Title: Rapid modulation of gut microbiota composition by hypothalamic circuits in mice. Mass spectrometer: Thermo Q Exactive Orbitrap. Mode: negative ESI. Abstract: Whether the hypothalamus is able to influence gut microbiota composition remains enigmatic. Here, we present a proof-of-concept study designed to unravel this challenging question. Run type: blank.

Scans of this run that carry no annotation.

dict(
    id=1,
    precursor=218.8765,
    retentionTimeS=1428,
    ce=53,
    peaks=[(61.988,1.000),(75.084,0.075),(154.949,0.165)]
)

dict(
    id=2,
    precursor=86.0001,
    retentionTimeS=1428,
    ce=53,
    peaks=[(50.550,0.308),(56.465,0.295),(68.099,0.377),(73.785,0.405),(76.664,0.307),(79.453,0.346),(79.684,0.386),(86.000,1.000)]
)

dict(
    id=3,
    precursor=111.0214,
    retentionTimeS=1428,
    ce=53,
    peaks=[(58.553,0.801),(61.920,0.893),(63.786,0.722),(63.925,0.753),(98.140,0.969),(99.726,0.818),(107.555,0.864),(111.021,1.000)]
)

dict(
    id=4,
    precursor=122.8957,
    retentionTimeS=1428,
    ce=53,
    peaks=[(54.726,0.833),(59.795,0.836),(119.366,1.000)]
)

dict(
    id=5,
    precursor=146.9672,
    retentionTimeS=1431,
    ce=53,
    peaks=[(61.988,1.000)]
)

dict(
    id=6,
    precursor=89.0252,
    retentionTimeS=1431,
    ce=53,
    peaks=[(79.116,0.027),(89.025,1.000)]
)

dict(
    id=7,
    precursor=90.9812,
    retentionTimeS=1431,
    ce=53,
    peaks=[(56.271,0.819),(60.269,0.871),(81.713,1.000)]
)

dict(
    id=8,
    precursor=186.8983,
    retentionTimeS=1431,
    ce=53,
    peaks=[(51.072,0.052),(61.988,1.000),(122.896,0.362),(186.901,0.117)]
)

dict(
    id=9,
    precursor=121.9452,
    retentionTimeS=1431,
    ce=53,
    peaks=[(61.988,1.000),(64.721,0.126),(74.702,0.156),(94.031,0.178),(113.599,0.163),(118.139,0.138)]
)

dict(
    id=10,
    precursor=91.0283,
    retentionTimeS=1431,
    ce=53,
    peaks=[(58.744,0.770),(59.966,0.923),(59.985,0.862),(68.510,0.839),(71.766,1.000),(81.239,0.914),(89.066,0.964)]
)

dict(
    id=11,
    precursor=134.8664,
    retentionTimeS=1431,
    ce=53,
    peaks=[(60.899,0.120),(65.015,0.531),(66.010,0.169),(89.025,0.317),(92.026,1.000),(134.867,0.770)]
)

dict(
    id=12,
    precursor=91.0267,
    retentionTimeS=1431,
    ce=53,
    peaks=[(52.876,0.936),(59.541,0.873),(78.943,1.000)]
)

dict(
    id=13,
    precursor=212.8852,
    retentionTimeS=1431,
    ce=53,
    peaks=[(53.990,0.152),(61.988,1.000),(91.990,0.190),(120.900,0.984)]
)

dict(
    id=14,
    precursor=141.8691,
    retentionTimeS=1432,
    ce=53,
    peaks=[(67.218,0.635),(71.983,0.746),(91.992,1.000),(112.872,0.661)]
)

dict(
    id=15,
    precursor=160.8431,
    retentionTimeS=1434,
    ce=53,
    peaks=[(66.996,0.040),(91.990,0.059),(134.916,0.053),(160.843,1.000)]
)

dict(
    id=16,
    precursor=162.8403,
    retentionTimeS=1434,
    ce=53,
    peaks=[(51.055,0.032),(61.988,0.165),(79.057,0.040),(91.992,0.060),(162.841,1.000)]
)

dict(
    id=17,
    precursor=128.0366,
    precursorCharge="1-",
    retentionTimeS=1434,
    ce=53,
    peaks=[(50.037,0.046),(91.989,0.102),(91.994,0.065),(128.037,1.000)]
)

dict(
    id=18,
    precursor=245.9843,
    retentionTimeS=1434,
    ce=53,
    peaks=[(61.988,1.000)]
)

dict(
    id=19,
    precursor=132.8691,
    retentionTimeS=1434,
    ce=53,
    peaks=[(57.787,0.127),(60.439,0.149),(68.674,0.121),(68.996,0.490),(71.264,0.134),(92.974,0.132),(93.520,0.132),(132.869,1.000)]
)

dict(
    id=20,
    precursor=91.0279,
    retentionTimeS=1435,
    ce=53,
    peaks=[(59.092,0.909),(64.166,0.964),(64.460,0.897),(85.002,1.000)]
)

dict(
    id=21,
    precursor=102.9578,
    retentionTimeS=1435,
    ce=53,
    peaks=[(50.076,0.831),(50.213,0.778),(54.464,0.821),(67.043,1.000),(68.379,0.892),(78.976,0.886)]
)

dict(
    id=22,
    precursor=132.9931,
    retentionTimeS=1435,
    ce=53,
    peaks=[(63.003,0.330),(68.996,1.000),(91.993,0.470),(96.035,0.337)]
)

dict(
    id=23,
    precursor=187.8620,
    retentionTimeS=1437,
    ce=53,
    peaks=[(61.988,1.000),(141.869,0.559),(159.880,0.396),(187.862,0.066)]
)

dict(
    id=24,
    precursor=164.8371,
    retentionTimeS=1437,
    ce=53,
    peaks=[(78.960,0.205),(91.990,0.181),(164.837,1.000)]
)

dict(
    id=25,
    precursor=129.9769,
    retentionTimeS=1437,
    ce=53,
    peaks=[(52.787,0.032),(59.249,0.039),(61.988,1.000),(66.795,0.031),(78.181,0.037),(91.989,0.032),(106.355,0.031),(109.089,0.038)]
)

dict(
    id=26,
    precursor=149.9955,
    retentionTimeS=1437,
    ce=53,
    peaks=[(91.992,1.000),(103.899,0.501),(109.140,0.530),(149.996,0.696)]
)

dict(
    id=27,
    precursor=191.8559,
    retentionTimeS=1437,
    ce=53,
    peaks=[(52.060,0.044),(61.988,1.000),(92.915,0.055),(145.864,0.468),(163.874,0.389)]
)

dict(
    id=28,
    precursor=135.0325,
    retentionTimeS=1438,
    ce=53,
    peaks=[(65.014,0.125),(85.250,0.064),(89.025,0.376),(92.026,1.000),(94.386,0.064),(106.219,0.075),(135.033,0.662)]
)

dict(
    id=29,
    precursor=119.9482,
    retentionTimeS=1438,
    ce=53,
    peaks=[(51.190,0.036),(52.239,0.035),(61.988,1.000),(82.666,0.041),(91.475,0.041),(102.352,0.042),(104.388,0.048)]
)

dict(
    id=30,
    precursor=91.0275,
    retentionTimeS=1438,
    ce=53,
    peaks=[(67.163,1.000),(75.336,0.861),(83.636,0.828)]
)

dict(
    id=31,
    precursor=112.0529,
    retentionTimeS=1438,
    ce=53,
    peaks=[(59.764,0.151),(66.992,0.140),(75.306,0.164),(76.937,0.142),(81.348,0.139),(112.053,1.000)]
)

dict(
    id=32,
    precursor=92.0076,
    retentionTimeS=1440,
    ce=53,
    peaks=[(52.370,0.858),(56.597,0.996),(58.835,0.842),(70.849,1.000),(86.863,0.971)]
)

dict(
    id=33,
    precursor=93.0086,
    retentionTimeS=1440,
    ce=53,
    peaks=[(52.967,0.724),(53.894,0.747),(57.960,1.000)]
)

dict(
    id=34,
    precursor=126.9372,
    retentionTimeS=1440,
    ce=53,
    peaks=[(59.564,0.105),(82.947,1.000),(91.990,0.120),(119.884,0.123),(124.682,0.124)]
)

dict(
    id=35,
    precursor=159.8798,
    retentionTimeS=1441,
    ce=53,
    peaks=[(53.899,0.127),(61.988,0.786),(101.938,0.145),(141.870,0.890),(159.880,1.000)]
)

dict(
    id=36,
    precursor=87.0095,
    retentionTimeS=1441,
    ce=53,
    peaks=[(50.267,0.719),(57.340,0.833),(59.714,1.000),(61.385,0.884),(81.624,0.759),(84.757,0.917)]
)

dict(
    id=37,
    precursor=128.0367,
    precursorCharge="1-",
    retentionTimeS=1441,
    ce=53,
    peaks=[(52.104,0.166),(78.918,0.210),(79.048,0.220),(84.944,1.000),(92.540,0.210),(120.692,0.267)]
)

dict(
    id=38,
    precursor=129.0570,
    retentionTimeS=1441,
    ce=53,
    peaks=[(50.994,0.203),(63.269,0.201),(64.843,0.189),(72.408,0.215),(83.785,0.213),(84.944,1.000),(86.618,0.242),(86.685,0.258)]
)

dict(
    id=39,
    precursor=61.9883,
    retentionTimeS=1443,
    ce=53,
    peaks=[(61.988,1.000)]
)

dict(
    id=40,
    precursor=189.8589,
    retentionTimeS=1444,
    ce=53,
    peaks=[(61.988,1.000),(143.867,0.575),(161.877,0.390),(189.859,0.052)]
)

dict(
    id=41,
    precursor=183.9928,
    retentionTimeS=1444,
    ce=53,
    peaks=[(57.903,0.093),(57.975,0.145),(68.996,1.000),(69.999,0.418),(83.931,0.111),(91.988,0.112),(113.991,0.128)]
)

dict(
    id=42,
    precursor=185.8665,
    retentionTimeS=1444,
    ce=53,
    peaks=[(61.988,1.000),(91.992,0.188),(95.923,0.125),(139.875,0.726),(157.884,0.481)]
)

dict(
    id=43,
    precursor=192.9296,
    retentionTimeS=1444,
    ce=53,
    peaks=[(71.001,0.543),(89.927,1.000),(91.990,0.912),(163.804,0.547),(190.238,0.547)]
)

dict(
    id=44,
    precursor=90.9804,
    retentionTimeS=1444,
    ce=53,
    peaks=[(54.373,0.786),(65.477,1.000),(83.897,0.771),(84.423,0.979),(87.198,0.802),(88.466,0.855)]
)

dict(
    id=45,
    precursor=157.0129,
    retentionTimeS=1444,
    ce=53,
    peaks=[(58.196,0.332),(62.688,0.323),(74.416,0.303),(80.296,0.346),(84.118,0.303),(89.026,1.000),(95.474,0.362),(143.659,0.376),(147.971,0.377),(154.338,0.360)]
)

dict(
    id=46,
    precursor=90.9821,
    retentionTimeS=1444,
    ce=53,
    peaks=[(51.944,0.750),(55.427,0.808),(60.397,0.893),(66.659,0.904),(75.106,0.841),(77.354,1.000)]
)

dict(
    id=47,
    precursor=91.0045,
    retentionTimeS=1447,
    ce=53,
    peaks=[(54.901,0.901),(60.530,1.000),(63.572,0.944),(65.328,0.925)]
)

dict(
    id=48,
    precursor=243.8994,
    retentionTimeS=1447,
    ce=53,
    peaks=[(61.988,1.000),(89.927,0.037),(243.900,0.035)]
)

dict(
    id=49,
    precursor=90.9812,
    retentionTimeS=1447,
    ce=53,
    peaks=[(53.987,1.000),(61.660,0.848),(74.566,0.889),(77.958,0.960)]
)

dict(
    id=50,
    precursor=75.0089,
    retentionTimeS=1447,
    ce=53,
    peaks=[(51.189,0.133),(51.558,0.112),(72.177,0.122),(75.009,1.000)]
)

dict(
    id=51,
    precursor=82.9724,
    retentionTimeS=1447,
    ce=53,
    peaks=[(59.807,0.810),(63.405,0.827),(63.720,0.859),(64.758,0.917),(66.340,0.783),(68.138,0.899),(68.510,0.843),(75.592,1.000)]
)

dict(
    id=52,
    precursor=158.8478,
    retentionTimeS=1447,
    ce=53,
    peaks=[(56.950,0.670),(67.097,0.600),(81.925,0.687),(91.990,1.000),(112.971,0.710),(114.095,0.650),(132.881,0.669),(158.848,0.789)]
)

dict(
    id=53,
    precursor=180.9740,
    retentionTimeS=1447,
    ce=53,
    peaks=[(62.305,0.634),(68.730,0.687),(74.539,0.608),(92.027,0.786),(92.921,1.000),(123.619,0.867)]
)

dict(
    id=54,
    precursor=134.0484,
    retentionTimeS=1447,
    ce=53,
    peaks=[(50.936,0.160),(91.992,0.310),(92.027,0.241),(107.038,0.298),(134.049,1.000)]
)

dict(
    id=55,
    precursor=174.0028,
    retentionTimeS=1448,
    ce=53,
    peaks=[(61.988,1.000),(91.992,0.142),(129.924,0.099),(165.012,0.088)]
)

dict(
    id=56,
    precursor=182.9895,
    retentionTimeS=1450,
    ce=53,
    peaks=[(68.996,1.000),(112.987,0.246)]
)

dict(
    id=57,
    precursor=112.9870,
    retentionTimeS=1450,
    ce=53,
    peaks=[(68.996,1.000),(112.987,0.031)]
)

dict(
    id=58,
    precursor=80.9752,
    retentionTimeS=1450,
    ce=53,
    peaks=[(53.045,0.827),(63.827,1.000)]
)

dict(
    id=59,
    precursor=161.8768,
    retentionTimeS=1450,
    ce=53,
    peaks=[(59.915,0.203),(61.988,0.187),(143.867,1.000),(161.877,0.495)]
)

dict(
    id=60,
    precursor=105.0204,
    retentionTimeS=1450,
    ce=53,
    peaks=[(58.937,0.085),(59.014,1.000),(63.168,0.083)]
)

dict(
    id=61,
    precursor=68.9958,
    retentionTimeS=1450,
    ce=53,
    peaks=[(52.659,0.827),(55.807,0.832),(57.381,0.976),(59.694,1.000)]
)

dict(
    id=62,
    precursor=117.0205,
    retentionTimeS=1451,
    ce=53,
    peaks=[(73.030,1.000),(88.135,0.244),(89.162,0.222),(110.953,0.217),(117.021,0.288)]
)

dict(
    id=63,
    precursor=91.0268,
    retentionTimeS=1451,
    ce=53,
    peaks=[(63.349,0.848),(64.605,0.826),(68.648,0.945),(69.596,1.000)]
)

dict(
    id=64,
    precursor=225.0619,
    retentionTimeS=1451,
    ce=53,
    peaks=[(61.988,1.000),(65.980,0.271),(87.926,0.492),(89.026,0.297),(91.990,0.464),(92.950,0.288),(104.929,0.834)]
)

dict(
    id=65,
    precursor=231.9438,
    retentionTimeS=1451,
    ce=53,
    peaks=[(61.988,1.000),(91.993,0.092),(99.928,0.100),(106.042,0.074),(203.059,0.087)]
)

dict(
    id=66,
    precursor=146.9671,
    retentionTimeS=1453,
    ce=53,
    peaks=[(61.988,1.000)]
)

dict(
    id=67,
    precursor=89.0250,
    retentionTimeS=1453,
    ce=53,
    peaks=[(50.839,0.019),(63.408,0.019),(66.027,0.019),(69.148,0.020),(71.553,0.020),(89.025,1.000)]
)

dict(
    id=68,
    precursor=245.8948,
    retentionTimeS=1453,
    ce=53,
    peaks=[(61.988,1.000)]
)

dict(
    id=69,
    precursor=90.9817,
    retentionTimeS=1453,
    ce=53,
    peaks=[(68.393,0.871),(88.158,1.000)]
)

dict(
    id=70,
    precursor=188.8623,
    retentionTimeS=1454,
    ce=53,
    peaks=[(53.921,0.102),(61.988,1.000),(62.986,0.121),(66.930,0.097),(91.990,0.257),(124.893,0.228),(142.870,0.150),(144.962,0.112),(160.880,0.161)]
)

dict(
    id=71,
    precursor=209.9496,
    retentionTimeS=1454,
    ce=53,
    peaks=[(51.559,0.120),(61.988,1.000),(85.514,0.127),(89.926,0.192),(91.990,0.139),(107.407,0.128),(110.544,0.147),(120.772,0.147)]
)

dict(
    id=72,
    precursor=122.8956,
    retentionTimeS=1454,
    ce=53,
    peaks=[(51.877,0.657),(55.621,0.835),(61.151,0.757),(66.556,0.751),(67.449,0.747),(67.490,0.685),(72.794,0.658),(83.946,0.771),(87.429,1.000),(89.918,0.707)]
)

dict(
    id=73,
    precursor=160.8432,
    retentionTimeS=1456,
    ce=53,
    peaks=[(59.089,0.040),(85.115,0.038),(91.992,0.057),(135.151,0.042),(160.844,1.000)]
)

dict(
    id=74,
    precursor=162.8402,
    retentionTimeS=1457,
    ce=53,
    peaks=[(60.321,0.033),(61.988,0.169),(67.163,0.037),(67.587,0.037),(107.169,0.035),(109.560,0.035),(117.918,0.036),(162.840,1.000)]
)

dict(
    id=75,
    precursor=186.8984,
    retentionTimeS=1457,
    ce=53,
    peaks=[(61.988,1.000),(91.991,0.084),(122.896,0.463),(186.899,0.059)]
)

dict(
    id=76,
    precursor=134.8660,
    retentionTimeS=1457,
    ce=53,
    peaks=[(65.015,0.419),(66.010,0.125),(89.025,0.357),(91.989,0.138),(92.026,1.000),(133.018,0.117),(134.867,0.677)]
)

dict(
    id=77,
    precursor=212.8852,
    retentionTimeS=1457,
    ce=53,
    peaks=[(61.988,0.735),(68.881,0.086),(69.984,0.101),(97.955,0.104),(120.900,1.000),(184.903,0.095)]
)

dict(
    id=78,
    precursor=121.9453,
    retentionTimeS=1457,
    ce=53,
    peaks=[(61.988,1.000),(74.974,0.107),(75.987,0.128),(91.991,0.131),(94.031,0.159)]
)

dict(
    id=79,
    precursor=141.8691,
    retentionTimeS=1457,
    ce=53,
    peaks=[(51.282,0.626),(57.039,0.649),(57.444,0.711),(78.427,0.710),(83.213,0.596),(91.989,1.000),(95.631,0.700)]
)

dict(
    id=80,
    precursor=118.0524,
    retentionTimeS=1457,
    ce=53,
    peaks=[(51.399,0.430),(54.375,0.465),(56.194,0.527),(61.795,0.485),(70.504,0.551),(74.025,0.756),(74.072,0.609),(91.993,1.000),(100.473,0.548)]
)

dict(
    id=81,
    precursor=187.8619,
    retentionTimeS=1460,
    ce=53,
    peaks=[(61.988,1.000),(141.870,0.604),(159.880,0.410),(187.862,0.059)]
)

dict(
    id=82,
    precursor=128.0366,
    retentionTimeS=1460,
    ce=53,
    peaks=[(67.098,0.047),(91.991,0.128),(116.040,0.055),(128.037,1.000)]
)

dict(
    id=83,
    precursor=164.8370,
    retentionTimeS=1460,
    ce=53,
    peaks=[(96.961,0.125),(136.933,0.101),(164.837,1.000)]
)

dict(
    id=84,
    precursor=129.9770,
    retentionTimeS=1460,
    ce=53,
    peaks=[(61.988,1.000),(91.990,0.032),(112.008,0.033)]
)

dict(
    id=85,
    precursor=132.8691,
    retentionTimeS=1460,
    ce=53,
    peaks=[(51.488,0.104),(54.312,0.097),(58.635,0.114),(68.644,0.114),(68.996,0.697),(71.538,0.121),(109.097,0.114),(111.252,0.137),(132.869,1.000)]
)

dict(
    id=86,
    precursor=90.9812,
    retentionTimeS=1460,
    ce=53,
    peaks=[(50.463,0.852),(52.215,0.804),(52.583,0.823),(53.240,0.933),(54.186,0.770),(54.553,0.998),(59.822,1.000),(74.648,0.993),(83.230,0.935)]
)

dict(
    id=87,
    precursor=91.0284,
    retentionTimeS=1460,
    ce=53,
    peaks=[(52.899,0.867),(57.036,0.876),(66.283,0.928),(81.004,1.000)]
)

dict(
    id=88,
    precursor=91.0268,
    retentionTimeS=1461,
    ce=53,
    peaks=[(51.729,0.913),(52.533,0.894),(58.851,0.958),(67.321,0.990),(78.564,1.000)]
)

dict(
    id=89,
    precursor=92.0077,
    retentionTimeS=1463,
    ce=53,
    peaks=[(52.162,0.753),(54.982,0.780),(71.799,0.856),(77.062,0.990),(87.867,1.000)]
)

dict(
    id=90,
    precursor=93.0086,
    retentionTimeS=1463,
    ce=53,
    peaks=[(52.933,0.503),(55.755,0.573),(60.873,0.577),(61.377,0.643),(65.015,0.787),(93.010,1.000)]
)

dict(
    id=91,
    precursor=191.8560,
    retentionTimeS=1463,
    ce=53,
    peaks=[(50.017,0.045),(56.015,0.039),(61.988,1.000),(65.058,0.047),(91.992,0.060),(141.023,0.052),(143.866,0.058),(145.864,0.524),(163.874,0.279),(191.857,0.079)]
)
